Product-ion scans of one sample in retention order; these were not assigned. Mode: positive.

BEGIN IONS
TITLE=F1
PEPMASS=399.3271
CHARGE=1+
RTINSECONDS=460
69.0704 200
81.0704 525
93.0702 251
95.0859 999
107.0858 405
109.1014 500
119.0857 185
121.0760 352
121.1012 443
123.1168 274
133.1012 285
135.1168 539
137.1324 199
139.0863 257
147.1169 318
149.1324 412
161.1323 246
191.1793 417
END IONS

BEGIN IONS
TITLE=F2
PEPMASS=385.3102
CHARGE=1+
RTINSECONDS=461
69.0704 211
81.0704 584
87.0445 480
93.0704 222
95.0859 999
107.0858 522
109.1014 622
119.0856 235
121.1013 560
123.1169 416
133.1011 279
135.1167 676
137.1325 465
147.1168 263
149.1324 362
161.0962 252
189.1637 300
191.1793 290
END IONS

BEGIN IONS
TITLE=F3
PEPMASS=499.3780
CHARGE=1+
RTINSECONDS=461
81.0704 396
95.0859 999
107.0857 501
109.1015 662
119.0857 443
121.1013 615
123.1170 436
133.1011 464
135.1168 641
147.1167 463
159.1167 318
161.1324 409
173.1324 365
175.1483 412
189.1637 596
191.1793 626
203.1796 313
499.3787 336
END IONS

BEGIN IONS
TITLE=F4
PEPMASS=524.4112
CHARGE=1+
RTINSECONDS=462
81.0704 587
93.0703 364
95.0860 999
97.0652 533
107.0858 638
109.1015 759
110.0968 822
119.0858 519
121.1014 565
123.1170 496
133.1012 390
135.1169 885
138.0914 370
147.1169 371
161.1324 317
187.1480 307
189.1638 692
191.1795 971
END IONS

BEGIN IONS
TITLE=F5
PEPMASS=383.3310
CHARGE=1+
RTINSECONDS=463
69.0704 206
81.0704 636
93.0702 285
95.0859 999
105.0701 257
107.0858 474
109.1014 539
119.0857 354
121.1013 428
123.1169 361
133.1013 272
135.1168 490
137.1324 460
147.1168 290
149.1324 396
159.1167 199
161.1324 259
175.1480 206
END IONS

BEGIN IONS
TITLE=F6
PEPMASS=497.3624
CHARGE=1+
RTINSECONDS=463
95.0860 72
109.1014 55
119.0856 109
125.0597 63
133.1012 70
135.1167 56
139.0754 68
147.1167 73
175.1116 110
189.1637 999
190.1668 85
215.1430 201
229.1587 505
230.1619 59
231.1743 78
233.1535 272
247.1689 175
497.3603 318
END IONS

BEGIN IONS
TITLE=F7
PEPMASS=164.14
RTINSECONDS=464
72.9377 199
90.9481 83
107.0857 18
113.9639 789
115.9432 17
131.9743 221
133.9535 17
164.1433 999
END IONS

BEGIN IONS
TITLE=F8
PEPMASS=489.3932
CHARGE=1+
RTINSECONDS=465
95.0858 577
107.0856 418
109.1013 463
111.1169 211
121.1012 394
123.1168 389
133.1010 283
135.1166 250
147.1165 225
149.1322 457
151.1115 200
159.1164 198
161.1321 286
167.1428 310
177.1635 999
195.1741 583
201.1635 373
223.1687 263
END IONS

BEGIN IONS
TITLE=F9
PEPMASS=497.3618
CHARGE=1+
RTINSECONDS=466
81.0706 161
89.0604 121
95.0862 261
107.0859 192
109.1016 235
119.0861 183
121.1015 227
133.1017 180
135.1173 179
173.1324 134
187.1487 114
189.1642 873
215.1438 179
229.1594 403
233.1547 252
247.1696 254
479.3523 128
497.3626 999
END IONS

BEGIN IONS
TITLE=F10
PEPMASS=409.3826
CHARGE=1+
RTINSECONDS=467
69.0704 338
81.0703 616
95.0858 999
107.0857 477
109.1013 859
119.0855 246
121.1011 556
123.1168 480
133.1010 298
135.1167 475
137.1322 321
147.1166 343
149.1323 611
161.1323 353
163.1479 328
189.1634 230
191.1791 345
203.1793 300
END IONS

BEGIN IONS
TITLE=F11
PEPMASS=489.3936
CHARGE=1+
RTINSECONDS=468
67.0549 246
69.0704 300
81.0704 475
95.0859 694
107.0858 519
109.1014 669
121.1012 517
123.1169 483
133.1013 350
135.1166 402
147.1167 341
149.1323 590
159.1169 246
161.1324 295
177.1637 999
195.1741 522
201.1638 412
223.1690 256
END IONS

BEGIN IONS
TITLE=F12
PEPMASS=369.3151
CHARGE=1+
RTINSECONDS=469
71.0497 318
81.0703 592
93.0702 433
95.0858 999
105.0701 440
107.0857 795
109.1013 764
119.0856 595
121.1012 902
123.1168 392
133.1011 368
135.1167 810
137.1323 308
147.1166 502
149.1323 692
161.1323 594
163.1478 350
191.1791 721
END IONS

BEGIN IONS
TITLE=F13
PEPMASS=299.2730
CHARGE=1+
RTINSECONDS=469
67.0548 283
81.0703 425
95.0858 849
107.0857 462
109.1013 999
119.0856 349
121.1013 349
123.1168 307
133.1010 282
135.1167 317
147.1167 410
149.1323 350
161.1323 532
189.1635 539
191.1791 633
203.1791 449
217.1949 348
299.2729 749
END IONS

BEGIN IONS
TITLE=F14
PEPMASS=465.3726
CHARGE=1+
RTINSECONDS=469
69.0704 334
95.0858 608
105.0701 329
107.0856 510
109.1013 999
119.0856 519
121.1012 447
133.1011 472
135.1168 402
145.1010 412
147.1166 497
159.1166 632
161.1324 340
173.1324 306
189.1636 804
201.1635 599
203.1793 325
215.1792 359
END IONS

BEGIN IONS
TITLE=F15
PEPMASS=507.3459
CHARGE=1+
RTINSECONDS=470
63.8469 11
479.3504 113
480.3544 27
507.3459 999
END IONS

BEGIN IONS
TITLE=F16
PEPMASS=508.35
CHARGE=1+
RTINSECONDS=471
479.3501 176
480.3537 102
481.3578 10
508.3484 999
END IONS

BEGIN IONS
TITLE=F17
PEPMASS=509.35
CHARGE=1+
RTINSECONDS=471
114.0918 14
479.3497 12
480.3535 218
481.3566 91
509.3521 999
END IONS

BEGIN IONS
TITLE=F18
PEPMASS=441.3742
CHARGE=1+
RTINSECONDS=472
69.0707 277
81.0707 465
93.0706 246
95.0863 999
107.0863 512
109.1018 789
119.0863 320
121.1018 713
123.1175 393
133.1018 727
135.1174 682
147.1175 386
149.1330 270
161.1332 346
175.1488 293
189.1646 304
191.1805 247
203.1800 332
END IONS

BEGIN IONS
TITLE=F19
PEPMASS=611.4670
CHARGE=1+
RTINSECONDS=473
67.0547 684
79.0546 477
81.0703 999
93.0701 737
95.0858 929
105.0700 440
107.0856 566
109.1013 556
119.0855 526
121.1012 517
131.0852 411
133.1010 567
135.1165 427
145.1009 444
147.1165 493
159.1166 490
161.1320 380
173.1322 355
END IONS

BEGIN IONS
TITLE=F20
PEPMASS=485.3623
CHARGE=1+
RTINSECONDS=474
81.0702 80
95.0859 161
107.0858 79
109.1014 149
121.1014 94
123.1168 94
149.0959 95
167.1069 108
175.1115 82
205.1588 68
215.1429 173
229.1586 999
230.1620 106
231.1744 98
233.1532 226
247.1690 255
257.1897 83
467.3519 180
END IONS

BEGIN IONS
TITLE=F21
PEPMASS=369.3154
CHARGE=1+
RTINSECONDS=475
81.0704 617
93.0703 396
95.0859 999
105.0702 377
107.0858 710
109.1014 766
119.0856 554
121.1013 818
123.1169 415
133.1012 315
135.1168 774
137.1324 275
147.1167 470
149.1324 618
161.1324 482
163.1478 269
191.1794 574
203.1792 284
END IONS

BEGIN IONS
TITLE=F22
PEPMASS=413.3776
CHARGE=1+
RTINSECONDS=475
69.0704 357
81.0703 637
83.0860 400
93.0702 363
95.0858 999
107.0856 453
109.1013 851
119.0857 326
121.1011 617
123.1168 422
133.1010 465
135.1167 632
147.1165 284
149.1325 320
161.1322 305
189.1634 257
191.1796 226
203.1790 344
END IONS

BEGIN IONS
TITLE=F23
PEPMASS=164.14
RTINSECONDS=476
72.9377 211
90.9481 71
113.9639 834
115.9432 19
131.9743 198
164.1433 999
END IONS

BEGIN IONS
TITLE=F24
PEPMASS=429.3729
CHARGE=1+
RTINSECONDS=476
81.0703 477
93.0703 283
95.0859 999
107.0857 599
109.1013 854
119.0857 432
121.1013 953
123.1169 429
133.1011 502
135.1168 760
147.1167 541
149.1322 445
161.1324 368
175.1480 273
177.1636 565
189.1636 360
203.1790 472
311.2946 315
END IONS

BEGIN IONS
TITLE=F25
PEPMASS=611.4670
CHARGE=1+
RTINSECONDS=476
67.0548 749
79.0547 431
81.0704 999
93.0703 748
95.0859 918
105.0701 443
107.0858 551
109.1014 484
119.0855 564
121.1013 613
131.0855 390
133.1012 611
135.1169 461
145.1012 441
147.1168 541
159.1168 412
161.1324 349
173.1323 373
END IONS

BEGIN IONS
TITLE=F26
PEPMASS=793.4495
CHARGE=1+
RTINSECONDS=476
95.0860 27
111.0442 37
119.0858 32
143.0856 21
157.1007 34
173.1322 29
185.1320 35
335.1637 22
395.1828 143
431.2062 24
455.2039 433
456.2070 63
515.2253 999
516.2286 168
END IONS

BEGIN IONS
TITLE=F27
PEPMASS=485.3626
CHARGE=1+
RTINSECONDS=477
69.0704 248
81.0704 323
95.0859 627
107.0858 530
109.1015 539
119.0857 243
121.1014 430
123.1169 324
133.1013 317
135.1169 343
147.1168 220
149.1325 334
175.1480 206
191.1794 279
229.1589 999
233.1531 236
247.1692 212
467.3524 253
END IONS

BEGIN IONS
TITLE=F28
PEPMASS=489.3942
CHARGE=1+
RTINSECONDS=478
55.0549 369
69.0705 322
81.0704 327
83.0860 999
95.0859 574
107.0858 432
109.1015 799
111.0807 278
121.1013 390
123.1170 471
133.1012 317
135.0804 267
135.1167 288
147.1168 309
151.1116 384
159.1169 255
201.1637 253
439.3577 329
END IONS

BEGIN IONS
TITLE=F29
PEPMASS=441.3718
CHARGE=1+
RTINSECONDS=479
57.0706 328
69.0705 501
81.0704 776
83.0860 405
95.0859 999
107.0858 558
109.1014 792
119.0857 382
121.1013 713
123.1170 400
133.1013 344
135.1168 549
137.1325 307
147.1170 366
149.1326 414
161.1324 375
189.1638 317
191.1794 440
END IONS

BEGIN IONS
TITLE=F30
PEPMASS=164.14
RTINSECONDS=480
72.9378 167
90.9482 60
99.9484 13
113.9640 611
115.9432 13
122.0717 18
131.9744 161
135.1042 13
154.9902 13
164.1435 999
END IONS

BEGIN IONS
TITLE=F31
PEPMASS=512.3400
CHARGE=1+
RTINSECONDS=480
89.0600 33
475.3184 145
476.3221 80
493.3291 999
494.3326 611
495.3358 76
512.3417 551
END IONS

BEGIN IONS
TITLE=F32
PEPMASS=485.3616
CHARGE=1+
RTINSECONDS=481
81.0702 74
95.0859 119
107.0858 80
109.1014 144
121.1015 95
123.1170 96
135.1168 76
163.1116 97
219.1743 81
229.1585 177
351.3045 158
369.3150 999
370.3184 211
393.3160 169
411.3257 761
412.3286 175
435.3248 82
467.3521 118
END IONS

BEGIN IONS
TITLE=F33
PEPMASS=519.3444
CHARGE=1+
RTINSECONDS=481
459.3232 999
460.3264 224
519.3443 291
END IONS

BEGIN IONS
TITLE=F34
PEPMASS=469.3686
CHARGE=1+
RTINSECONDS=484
81.0705 87
95.0861 130
109.1016 139
121.1016 70
123.1173 79
133.1013 79
145.1015 72
151.1120 123
189.1638 92
199.1484 298
201.1639 165
213.1639 189
217.1590 999
218.1624 102
267.2112 72
299.2374 124
451.3583 92
469.3690 749
END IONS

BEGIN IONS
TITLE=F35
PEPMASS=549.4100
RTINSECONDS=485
81.0703 464
93.0702 450
95.0858 460
105.0700 426
107.0856 622
109.1013 510
119.0855 869
121.1011 713
131.0854 309
133.1010 999
135.1167 524
145.1010 623
147.1166 355
157.1009 456
159.1165 426
171.1164 421
173.1322 415
185.1323 311
END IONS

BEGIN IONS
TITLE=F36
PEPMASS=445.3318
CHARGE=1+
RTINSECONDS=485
69.0340 180
81.0703 133
87.0444 999
93.0702 91
95.0858 240
107.0857 175
109.1013 213
119.0855 133
121.1012 209
123.1168 76
133.1010 90
135.1167 222
147.1166 94
149.1323 112
161.1322 88
189.1636 75
191.1792 268
203.1790 82
END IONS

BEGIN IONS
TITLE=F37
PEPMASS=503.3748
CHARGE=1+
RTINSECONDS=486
69.0706 493
81.0706 464
83.0863 308
95.0862 999
107.0861 648
109.1018 689
119.0859 378
121.1017 687
123.1173 568
133.1017 483
135.1172 410
147.1173 563
149.1329 486
167.1435 557
177.1641 476
187.1487 362
189.1642 324
195.1750 345
END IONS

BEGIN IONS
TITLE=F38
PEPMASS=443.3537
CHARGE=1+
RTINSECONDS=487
69.0704 150
81.0704 204
95.0859 294
107.0859 133
109.1015 251
119.0857 140
121.1013 194
123.1169 168
135.1168 135
137.1326 144
149.1322 105
195.1744 291
215.1432 236
229.1584 131
383.3307 242
385.3103 129
425.3416 999
426.3439 185
END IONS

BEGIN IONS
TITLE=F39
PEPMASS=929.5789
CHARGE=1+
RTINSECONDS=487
69.0706 24
475.2114 77
476.2189 59
531.2396 27
535.2338 115
536.2379 37
547.2335 35
548.2416 89
549.2498 389
550.2531 74
591.2604 558
592.2641 139
607.2549 88
608.2631 552
609.2702 999
610.2742 177
651.2817 114
652.2852 27
END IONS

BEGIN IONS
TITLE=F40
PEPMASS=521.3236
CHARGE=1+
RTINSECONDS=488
135.1186 24
163.1138 21
493.3280 953
494.3315 203
521.3226 999
END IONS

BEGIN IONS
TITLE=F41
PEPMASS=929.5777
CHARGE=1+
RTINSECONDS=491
69.0705 26
459.2175 29
475.2120 96
476.2186 60
535.2335 124
536.2404 32
547.2302 32
548.2413 91
549.2495 392
550.2527 73
591.2601 588
592.2632 151
607.2550 88
608.2626 579
609.2698 999
610.2733 213
651.2809 118
652.2850 26
END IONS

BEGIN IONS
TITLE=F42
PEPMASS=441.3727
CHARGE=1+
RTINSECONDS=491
69.0704 194
81.0703 317
93.0702 141
95.0857 521
107.0857 278
109.1013 374
119.0855 287
121.1012 285
123.1167 234
133.1010 319
135.1166 219
137.1324 145
147.1165 213
149.1322 204
161.1322 135
175.1478 709
221.1532 999
441.3725 151
END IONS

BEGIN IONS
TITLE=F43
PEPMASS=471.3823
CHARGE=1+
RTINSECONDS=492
81.0703 120
95.0857 285
107.0857 157
109.1012 268
119.0856 131
121.1011 187
123.1167 172
133.1010 115
135.1166 135
147.1167 111
149.1321 97
161.1320 156
175.1479 184
177.1634 508
189.1637 107
201.1634 100
219.1740 999
220.1771 114
END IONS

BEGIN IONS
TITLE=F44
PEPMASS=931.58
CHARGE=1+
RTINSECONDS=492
475.2104 67
476.2164 124
477.2210 62
535.2321 79
536.2371 111
537.2394 50
548.2391 80
549.2479 310
550.2526 403
551.2554 109
591.2598 279
592.2632 538
593.2661 190
608.2613 328
609.2674 977
610.2724 999
611.2756 302
652.2840 96
END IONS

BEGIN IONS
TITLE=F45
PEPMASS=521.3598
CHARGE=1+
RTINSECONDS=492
461.3386 999
462.3422 212
493.3275 24
521.3618 395
END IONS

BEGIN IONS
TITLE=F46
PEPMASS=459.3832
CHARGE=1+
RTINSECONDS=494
69.0704 64
81.0704 75
95.0860 155
107.0858 69
109.1015 122
121.1013 94
123.0807 72
123.1170 67
133.1013 62
147.1167 69
189.1637 127
191.1793 64
217.1587 999
218.1619 94
219.1744 115
245.1898 123
299.2363 75
441.3725 112
END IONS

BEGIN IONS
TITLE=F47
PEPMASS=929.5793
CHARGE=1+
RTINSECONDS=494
459.2174 25
475.2116 82
476.2193 48
531.2365 29
535.2328 120
536.2375 30
547.2337 34
548.2411 91
549.2489 385
550.2530 76
591.2595 551
592.2630 145
607.2532 84
608.2621 579
609.2693 999
610.2731 197
651.2811 111
652.2861 25
END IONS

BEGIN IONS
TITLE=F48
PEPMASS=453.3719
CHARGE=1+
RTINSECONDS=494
69.0704 383
81.0703 511
95.0858 999
107.0857 600
109.1013 778
115.0754 334
119.0856 328
121.1012 680
123.1168 493
133.1010 465
135.1166 455
147.1164 342
149.1321 335
159.1166 409
161.1322 353
173.1321 368
229.1947 350
269.2258 472
END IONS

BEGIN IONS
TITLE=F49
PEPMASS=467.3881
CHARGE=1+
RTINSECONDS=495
67.0548 262
81.0703 125
93.0702 50
95.0858 157
105.0701 55
107.0858 94
109.1014 999
110.1046 50
119.0856 70
121.1012 84
123.1169 57
133.1011 58
135.1167 94
147.1168 80
161.1324 70
189.1635 64
191.1792 98
203.1794 56
END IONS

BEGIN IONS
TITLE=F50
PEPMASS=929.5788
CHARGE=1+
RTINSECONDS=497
475.2114 77
476.2187 56
503.2513 23
531.2387 24
535.2335 112
536.2375 38
547.2318 41
548.2412 93
549.2493 366
550.2521 70
591.2601 579
592.2637 142
607.2553 85
608.2626 569
609.2699 999
610.2727 180
651.2810 117
652.2820 25
END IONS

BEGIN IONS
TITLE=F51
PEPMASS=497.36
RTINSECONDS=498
69.0703 92
81.0703 227
89.0599 514
93.0700 169
95.0859 400
107.0858 270
109.1014 216
119.0855 206
121.1012 211
123.1168 93
133.0859 176
133.1008 276
135.1167 253
159.1162 141
189.1636 303
437.3408 206
479.3503 288
497.3582 999
END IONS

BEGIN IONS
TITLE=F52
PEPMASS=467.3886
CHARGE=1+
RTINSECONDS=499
67.0548 245
69.0704 36
81.0704 100
95.0859 124
105.0702 63
107.0859 81
109.1014 999
110.1050 47
119.0855 58
121.1014 65
123.1169 58
133.1011 59
135.1169 83
147.1167 85
161.1323 42
189.1636 69
191.1793 100
203.1796 48
END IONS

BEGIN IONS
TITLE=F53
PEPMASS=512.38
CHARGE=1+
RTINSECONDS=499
63.9443 59
89.0602 41
109.0261 24
229.1563 41
230.1639 723
231.1687 236
232.1742 28
248.1740 30
261.1473 52
261.1822 833
262.1854 215
273.1817 98
274.1865 26
303.1928 999
304.1965 362
305.2083 680
306.2118 225
512.3745 60
END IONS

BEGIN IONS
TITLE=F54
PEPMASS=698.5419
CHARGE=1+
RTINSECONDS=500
89.0601 162
95.0857 24
133.0860 45
311.2943 999
312.2976 113
317.1126 26
343.1279 23
345.1076 29
377.1339 29
END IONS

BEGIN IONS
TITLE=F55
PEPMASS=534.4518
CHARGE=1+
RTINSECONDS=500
81.0702 339
93.0701 295
95.0859 999
107.0858 453
109.1013 550
121.1012 391
123.1167 216
133.1009 226
135.1167 400
137.1325 195
147.1166 230
167.1067 483
181.1220 327
189.1637 509
205.1585 205
231.1746 290
237.1854 417
263.1998 278
END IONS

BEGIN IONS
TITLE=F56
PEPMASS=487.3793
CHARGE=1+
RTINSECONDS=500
81.0702 89
95.0858 248
107.0857 123
109.1013 128
121.1015 99
123.1169 108
137.1329 105
163.1484 95
191.1427 223
191.1789 90
217.1587 91
231.1384 89
299.2009 95
395.3318 211
409.3477 89
437.3413 999
438.3459 208
469.3673 348
END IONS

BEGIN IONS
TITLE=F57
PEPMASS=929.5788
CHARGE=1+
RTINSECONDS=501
69.0705 29
459.2183 25
475.2115 80
476.2185 57
535.2338 124
536.2392 34
547.2319 36
548.2414 99
549.2495 378
550.2520 77
591.2601 559
592.2640 138
607.2551 88
608.2629 581
609.2700 999
610.2736 188
651.2818 108
652.2821 25
END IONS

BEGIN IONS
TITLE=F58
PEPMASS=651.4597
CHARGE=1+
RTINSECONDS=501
67.0548 46
81.0703 49
93.0703 48
95.0858 99
109.1012 63
112.9178 42
121.1015 45
153.8734 43
226.0208 44
317.2089 92
335.2581 59
341.6572 45
357.2426 61
363.9875 43
373.2339 64
534.6107 60
609.2686 66
651.4603 999
END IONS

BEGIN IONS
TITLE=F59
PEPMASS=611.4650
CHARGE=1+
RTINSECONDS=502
67.0548 359
79.0547 238
81.0703 522
93.0702 364
95.0859 472
105.0702 205
107.0858 300
109.1014 265
119.0856 316
121.1012 299
131.0856 207
133.1011 291
135.1169 196
145.1011 262
147.1167 223
159.1167 246
311.2943 999
312.2975 344
END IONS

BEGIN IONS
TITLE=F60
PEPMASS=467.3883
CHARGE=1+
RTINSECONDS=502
67.0548 186
81.0703 120
93.0702 55
95.0858 187
107.0857 104
109.1014 999
119.0856 91
121.1012 137
123.1168 70
133.1011 113
135.1167 139
147.1167 123
149.1324 51
159.1169 59
161.1323 73
189.1632 123
191.1790 134
203.1789 67
END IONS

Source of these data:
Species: Euphorbiaceae
Mass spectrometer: Q-Exactive Plus
Preparation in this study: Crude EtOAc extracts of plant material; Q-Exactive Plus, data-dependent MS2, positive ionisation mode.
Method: Q-Exactive Plus, ddMS2, positive mode
Setting: New Caledonia
Material: plant crude extract
Extract: ethyl acetate
Project: New Caledonian Euphorbiaceae part1
